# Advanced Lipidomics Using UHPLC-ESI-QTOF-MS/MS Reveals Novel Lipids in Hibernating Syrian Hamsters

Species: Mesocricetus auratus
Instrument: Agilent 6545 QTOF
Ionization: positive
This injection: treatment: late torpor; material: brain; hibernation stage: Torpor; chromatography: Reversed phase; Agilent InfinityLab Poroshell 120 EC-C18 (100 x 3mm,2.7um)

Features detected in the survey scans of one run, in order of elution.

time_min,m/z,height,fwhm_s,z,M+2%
9.41,626.340,1.4e3,13,-,-
9.41,742.539,1.2e3,16,1,-
9.41,878.543,7.6e2,13,-,-
9.41,1310.326,7.1e2,10,-,-
9.43,1346.093,2.9e3,10,1,36
9.43,929.531,1.7e3,21,-,-
9.43,947.574,1.1e3,19,1,-
9.43,1203.356,7.9e2,8,-,-
9.43,1200.834,7.5e2,11,-,-
9.43,1299.323,6.3e2,13,-,-
9.43,908.537,6.1e2,17,-,-
9.43,1351.308,5.7e2,11,-,-
9.44,962.567,1.6e3,18,1,-
9.44,1199.350,1.3e3,7,2,-
9.44,1216.353,1.1e3,10,2,-
9.44,879.666,7.5e2,14,-,-
9.44,1161.729,6.4e2,8,-,-
9.46,800.544,5.3e3,18,-,-
9.46,876.541,4.0e3,14,-,-
9.46,878.045,1.2e3,13,-,-
9.46,184.073,1.0e3,27,-,-
9.46,1636.619,9.9e2,6,1,-
9.46,1188.336,8.7e2,10,2,-
9.46,886.546,8.4e2,22,-,-
9.46,1637.120,7.9e2,7,-,-
9.46,1579.633,6.8e2,7,2,-
9.46,1310.827,6.7e2,10,-,-
9.46,853.536,6.2e2,11,-,-
9.46,518.322,6.2e2,15,-,-
9.46,1222.833,5.7e2,9,2,-
9.46,1234.328,5.7e2,4,-,-
9.48,840.526,4.5e3,19,-,-
9.48,822.561,4.3e3,15,1,-
9.48,771.576,3.7e3,11,2,-
9.48,1542.646,3.6e3,8,1,19
9.48,1256.330,1.6e3,10,2,-
9.48,1558.118,1.2e3,10,1,61
9.48,1203.856,9.9e2,7,2,-
9.48,692.523,9.6e2,12,-,-
9.48,824.070,9.0e2,14,-,-
9.48,1551.621,8.9e2,8,1,95
9.48,1201.321,7.4e2,11,-,-
9.48,1161.393,6.7e2,10,-,-
9.48,1212.344,6.6e2,9,2,-
9.48,1536.132,6.2e2,10,1,-
9.48,1182.352,5.9e2,7,2,-
9.48,1297.829,5.8e2,6,2,-
9.48,1191.337,5.6e2,7,2,-
9.49,877.664,3.4e3,14,1,-
9.49,803.562,2.4e3,14,2,-
9.49,1550.131,2.0e3,13,1,-
9.49,880.551,1.7e3,15,-,-
9.49,1235.335,1.5e3,11,2,-
9.49,906.533,8.7e2,27,-,-
9.49,1164.864,8.3e2,8,-,-
9.49,1350.805,7.3e2,11,-,-
9.49,773.080,7.0e2,12,-,-
9.49,1620.188,7.0e2,9,1,-
9.49,1258.339,6.4e2,9,-,-
9.51,877.043,4.5e3,14,-,-
9.51,1528.131,2.4e3,9,1,49
9.51,877.545,2.3e3,15,-,-
9.51,801.553,1.7e3,22,-,-
9.51,1572.114,1.2e3,13,1,-
9.51,1199.328,1.1e3,6,2,-
9.51,908.238,7.9e2,19,1,-
9.51,605.550,7.4e2,20,-,-
9.51,155.154,6.3e2,9,-,-
9.51,885.040,5.9e2,9,-,-
9.53,812.540,5.9e3,44,-,-
9.53,928.525,3.1e3,19,-,-
9.53,600.325,2.8e3,18,1,-
9.53,889.567,2.3e3,20,-,-
9.53,897.537,7.1e2,14,2,-
9.54,824.556,4.9e3,29,-,-
9.54,970.515,2.8e3,20,1,20
9.54,946.572,2.0e3,17,-,-
9.54,930.538,1.2e3,19,1,-
9.54,882.595,1.2e3,14,1,-
9.54,1189.336,9.7e2,16,2,-
9.54,917.543,9.6e2,16,2,-
9.54,904.557,7.8e2,17,-,-
9.54,949.546,6.8e2,17,-,-
9.54,861.543,6.0e2,39,-,-
9.56,757.621,5.3e3,14,1,-
9.56,753.563,2.3e3,11,1,-
9.56,826.606,1.4e3,15,1,-
9.56,922.530,6.6e2,18,-,-
9.56,849.617,5.6e2,16,-,-
9.58,918.669,3.6e3,13,1,18
9.58,883.520,1.1e3,20,-,-
9.58,907.534,6.9e2,27,-,-
9.58,938.515,5.8e2,7,-,-
9.59,680.480,3.3e3,15,1,16
9.59,834.523,1.9e3,39,-,-
9.59,748.526,1.9e3,15,1,-
9.59,789.558,6.6e2,18,-,-
9.61,685.435,3.7e3,13,1,-
9.61,737.539,2.5e3,14,-,-
9.61,856.506,1.2e3,63,1,-
